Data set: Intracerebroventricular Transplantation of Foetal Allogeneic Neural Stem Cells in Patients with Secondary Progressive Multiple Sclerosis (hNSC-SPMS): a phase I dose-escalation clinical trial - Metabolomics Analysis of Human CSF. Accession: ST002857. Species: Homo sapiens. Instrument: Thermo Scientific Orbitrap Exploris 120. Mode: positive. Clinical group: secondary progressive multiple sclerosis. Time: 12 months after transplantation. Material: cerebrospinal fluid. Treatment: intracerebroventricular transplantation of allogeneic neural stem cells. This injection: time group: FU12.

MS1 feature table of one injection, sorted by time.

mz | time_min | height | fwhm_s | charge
157.9738 | 1.94 | 1.2e5 | 2 | -
544.3400 | 1.94 | 1.2e5 | 8 | -
209.9460 | 1.94 | 1.1e5 | 2 | -
137.9875 | 1.94 | 1.0e5 | 8 | -
595.3669 | 1.94 | 1.0e5 | 1 | -
314.2772 | 1.94 | 8.6e4 | 11 | -
169.1223 | 1.94 | 8.1e4 | 4 | -
287.6331 | 1.94 | 8.1e4 | 2 | -
243.1955 | 1.94 | 6.3e4 | 2 | -
168.0550 | 1.94 | 7.5e5 | 1 | -
177.0398 | 1.94 | 7.4e5 | 1 | -
150.0444 | 1.94 | 5.4e5 | 1 | -
166.1121 | 1.94 | 4.3e5 | 1 | -
191.0710 | 1.94 | 4.2e5 | 1 | -
169.0347 | 1.94 | 4.1e5 | 1 | -
111.5220 | 1.94 | 4.0e5 | 7 | -
223.9884 | 1.94 | 3.5e5 | 16 | -
633.1506 | 1.94 | 2.4e5 | 8 | -
192.0506 | 1.94 | 2.3e5 | 1 | -
151.0241 | 1.94 | 1.8e5 | 1 | -
283.0305 | 1.94 | 1.8e5 | 1 | -
174.0401 | 1.94 | 1.3e5 | 1 | -
479.7134 | 1.94 | 1.3e5 | 6 | -
207.0175 | 1.94 | 1.3e5 | 8 | -
167.9985 | 1.94 | 9.4e4 | 11 | -
155.1066 | 1.94 | 7.8e4 | 1 | -
109.5218 | 1.95 | 4.7e5 | 10 | -
519.1391 | 1.95 | 3.3e5 | 16 | -
384.2604 | 1.95 | 2.4e5 | 2 | -
400.2658 | 1.95 | 2.4e5 | 5 | -
428.2865 | 1.95 | 2.3e5 | 2 | -
373.0981 | 1.95 | 1.6e5 | 12 | -
781.1881 | 1.95 | 1.5e5 | 6 | 1
132.5313 | 1.95 | 1.3e5 | 8 | -
362.2256 | 1.95 | 1.0e5 | 3 | -
152.0706 | 1.95 | 9.2e4 | 2 | -
635.1484 | 1.95 | 9.2e4 | 6 | -
141.0911 | 1.95 | 7.5e4 | 2 | -
369.3517 | 1.95 | 6.5e4 | 2 | -
316.2484 | 1.95 | 7.9e5 | 1 | -
418.7481 | 1.95 | 4.5e5 | 8 | -
489.8130 | 1.95 | 3.6e5 | 1 | -
511.8260 | 1.95 | 2.9e5 | 1 | 2
531.3615 | 1.95 | 2.4e5 | 1 | -
113.0169 | 1.95 | 2.2e5 | 9 | -
408.7591 | 1.95 | 2.0e5 | 8 | -
349.2584 | 1.95 | 1.8e5 | 2 | -
130.5217 | 1.95 | 1.6e5 | 12 | -
129.5431 | 1.95 | 1.5e5 | 1 | -
335.1670 | 1.95 | 1.2e5 | 7 | -
202.0161 | 1.95 | 1.1e5 | 1 | -
197.1172 | 1.95 | 8.3e4 | 3 | -
300.2614 | 1.95 | 7.9e4 | 7 | -
341.3052 | 1.95 | 7.8e4 | 2 | -
392.7602 | 1.95 | 7.4e4 | 2 | -
117.5301 | 1.95 | 6.8e4 | 1 | -
103.9555 | 1.96 | 7.4e5 | 3 | -
467.7997 | 1.96 | 3.7e5 | 1 | -
487.3352 | 1.96 | 3.5e5 | 1 | 2
131.5336 | 1.96 | 3.0e5 | 11 | -
107.0705 | 1.96 | 2.0e5 | 1 | -
470.2775 | 1.96 | 1.9e5 | 1 | -
560.3646 | 1.96 | 1.0e5 | 1 | -
199.1805 | 1.96 | 9.7e4 | 12 | -
594.1585 | 1.96 | 9.0e4 | 11 | -
109.1014 | 1.96 | 9.0e4 | 2 | -
247.2268 | 1.96 | 8.3e4 | 1 | -
178.9907 | 1.96 | 7.1e4 | 2 | -
152.0473 | 1.96 | 6.8e4 | 2 | -
445.7866 | 1.96 | 4.8e5 | 1 | 2
443.3088 | 1.96 | 4.6e5 | 1 | 2
423.7735 | 1.96 | 4.1e5 | 1 | 2
465.3220 | 1.96 | 3.1e5 | 1 | -
777.2333 | 1.96 | 2.0e5 | 11 | -
119.0138 | 1.96 | 1.9e5 | 12 | -
426.2509 | 1.96 | 1.8e5 | 1 | -
412.7828 | 1.96 | 1.8e5 | 1 | -
448.2643 | 1.96 | 1.5e5 | 1 | -
434.3056 | 1.96 | 1.5e5 | 7 | 2
229.1410 | 1.97 | 6.6e5 | 1 | -
177.1273 | 1.97 | 6.0e5 | 1 | -
421.2655 | 1.97 | 5.7e5 | 9 | -
367.2091 | 1.97 | 3.5e5 | 2 | -
207.1591 | 1.97 | 3.0e5 | 1 | -
392.2585 | 1.97 | 1.9e5 | 6 | -
415.2604 | 1.97 | 1.6e5 | 1 | -
858.4946 | 1.97 | 1.5e5 | 8 | -
406.2745 | 1.97 | 1.4e5 | 7 | -
433.7994 | 1.97 | 1.3e5 | 8 | -
131.0351 | 1.97 | 6.9e4 | 9 | -
327.2167 | 1.97 | 2.7e5 | 1 | -
431.7560 | 1.97 | 2.6e5 | 6 | 2
702.2139 | 1.97 | 1.4e5 | 8 | -
112.5197 | 1.97 | 1.4e5 | 4 | -
556.1739 | 1.97 | 9.3e4 | 1 | -
175.0899 | 1.97 | 8.7e4 | 5 | -
105.9537 | 1.98 | 4.2e5 | 16 | -
205.0171 | 1.98 | 2.3e5 | 12 | -
811.5449 | 1.98 | 1.2e5 | 5 | -
425.2679 | 1.98 | 1.1e5 | 2 | -
414.2812 | 1.98 | 1.0e5 | 4 | -
211.1692 | 1.98 | 1.0e5 | 2 | -
413.2666 | 1.98 | 1.0e5 | 9 | -
434.2730 | 1.98 | 9.7e4 | 5 | -
537.1498 | 1.98 | 7.1e4 | 9 | -
668.1779 | 1.98 | 6.7e4 | 2 | -
224.0633 | 1.98 | 6.4e4 | 3 | -
115.0731 | 1.98 | 5.7e5 | 2 | -
432.7638 | 1.98 | 4.5e5 | 8 | 2
399.7643 | 1.98 | 4.3e5 | 7 | -
419.2499 | 1.98 | 2.6e5 | 5 | -
538.3693 | 1.98 | 2.6e5 | 1 | -
540.8469 | 1.98 | 2.4e5 | 1 | 2
91.0575 | 1.98 | 2.4e5 | 2 | -
73.0468 | 1.98 | 2.3e5 | 2 | -
433.2979 | 1.98 | 2.0e5 | 8 | -
420.2899 | 1.98 | 1.5e5 | 7 | 2
269.1382 | 1.98 | 1.4e5 | 7 | -
268.0631 | 1.98 | 1.3e5 | 1 | -
131.0887 | 1.98 | 9.0e4 | 2 | -
153.1274 | 1.98 | 9.0e4 | 7 | -
818.5684 | 1.98 | 8.1e4 | 2 | -
139.0410 | 1.98 | 7.8e4 | 3 | -
90.0551 | 1.98 | 7.1e4 | 3 | -
392.2878 | 1.98 | 5.6e4 | 2 | -
518.8340 | 1.98 | 3.2e5 | 1 | -
516.3562 | 1.98 | 1.9e5 | 1 | -
179.0637 | 1.98 | 1.7e5 | 1 | -
494.8446 | 1.98 | 1.3e5 | 1 | -
485.8297 | 1.98 | 1.3e5 | 1 | -
139.0754 | 1.98 | 1.2e5 | 1 | -
521.3433 | 1.98 | 9.2e4 | 4 | -
859.4988 | 1.98 | 8.6e4 | 4 | -
474.8075 | 1.99 | 3.1e5 | 1 | -
496.8207 | 1.99 | 2.8e5 | 1 | 2
478.3298 | 1.99 | 2.1e5 | 6 | -
477.2854 | 1.99 | 1.3e5 | 1 | -
163.9905 | 1.99 | 1.3e5 | 12 | -
444.7637 | 1.99 | 1.2e5 | 8 | -
344.2889 | 1.99 | 1.1e5 | 3 | -
259.1540 | 1.99 | 7.3e4 | 7 | -
213.1850 | 1.99 | 7.0e4 | 3 | -
521.1183 | 1.99 | 6.4e4 | 5 | -
365.2990 | 1.99 | 6.3e4 | 4 | -
480.1574 | 1.99 | 5.5e4 | 2 | -
130.5334 | 1.99 | 7.5e5 | 11 | -
68.9935 | 1.99 | 4.1e5 | 2 | -
452.7946 | 1.99 | 3.0e5 | 1 | 2
290.2690 | 1.99 | 1.9e5 | 1 | -
424.7664 | 1.99 | 1.6e5 | 7 | -
450.3168 | 1.99 | 1.3e5 | 1 | -
812.0465 | 1.99 | 1.1e5 | 8 | 2
772.0756 | 1.99 | 7.9e4 | 2 | -
251.2006 | 1.99 | 6.7e4 | 12 | -
430.7814 | 2.00 | 2.2e5 | 1 | -
433.7719 | 2.00 | 1.9e5 | 5 | -
406.2514 | 2.00 | 1.9e5 | 5 | -
410.7506 | 2.00 | 1.6e5 | 7 | -
428.3037 | 2.00 | 1.0e5 | 1 | -
282.2792 | 2.00 | 7.7e4 | 7 | -
327.2531 | 2.00 | 6.6e4 | 2 | -
239.2370 | 2.00 | 6.0e4 | 6 | -
285.2060 | 2.00 | 5.8e4 | 4 | -
161.0961 | 2.00 | 4.5e5 | 1 | -
591.8813 | 2.00 | 1.7e5 | 1 | -
786.0310 | 2.00 | 1.7e5 | 11 | -
391.2844 | 2.00 | 1.5e5 | 9 | -
791.5763 | 2.00 | 8.1e4 | 2 | -
389.1119 | 2.00 | 5.8e4 | 3 | -
405.2847 | 2.01 | 7.8e5 | 1 | -
226.1802 | 2.01 | 6.4e5 | 1 | -
244.1908 | 2.01 | 5.9e5 | 1 | -
151.1230 | 2.01 | 4.6e5 | 1 | -
250.6189 | 2.01 | 1.9e5 | 1 | -
569.8682 | 2.01 | 1.8e5 | 1 | -
398.3407 | 2.01 | 1.4e5 | 4 | -
407.8475 | 2.01 | 8.3e4 | 2 | -
418.7580 | 2.01 | 7.9e4 | 4 | -
119.0295 | 2.01 | 7.7e4 | 4 | -
779.2314 | 2.01 | 7.5e4 | 9 | -
285.2423 | 2.01 | 5.6e4 | 1 | -
425.7558 | 2.01 | 5.5e4 | 2 | -
90.5070 | 2.01 | 2.0e5 | 3 | -
230.1056 | 2.01 | 1.6e5 | 1 | -
411.7585 | 2.01 | 1.4e5 | 6 | -
796.5255 | 2.01 | 8.0e4 | 5 | -
241.1799 | 2.01 | 6.4e4 | 4 | -
141.0911 | 2.01 | 6.0e4 | 1 | -
158.0812 | 2.01 | 6.0e4 | 1 | -
284.2949 | 2.01 | 5.1e4 | 2 | -
422.3114 | 2.02 | 2.9e5 | 1 | -
786.5386 | 2.02 | 2.8e5 | 12 | -
800.0463 | 2.02 | 2.6e5 | 6 | 2
171.1492 | 2.02 | 2.4e5 | 16 | -
525.8416 | 2.02 | 2.2e5 | 1 | -
545.3771 | 2.02 | 1.8e5 | 1 | -
413.7796 | 2.02 | 1.8e5 | 4 | -
547.8550 | 2.02 | 1.7e5 | 1 | -
413.7558 | 2.02 | 9.4e4 | 6 | -
798.5985 | 2.02 | 9.0e4 | 8 | -
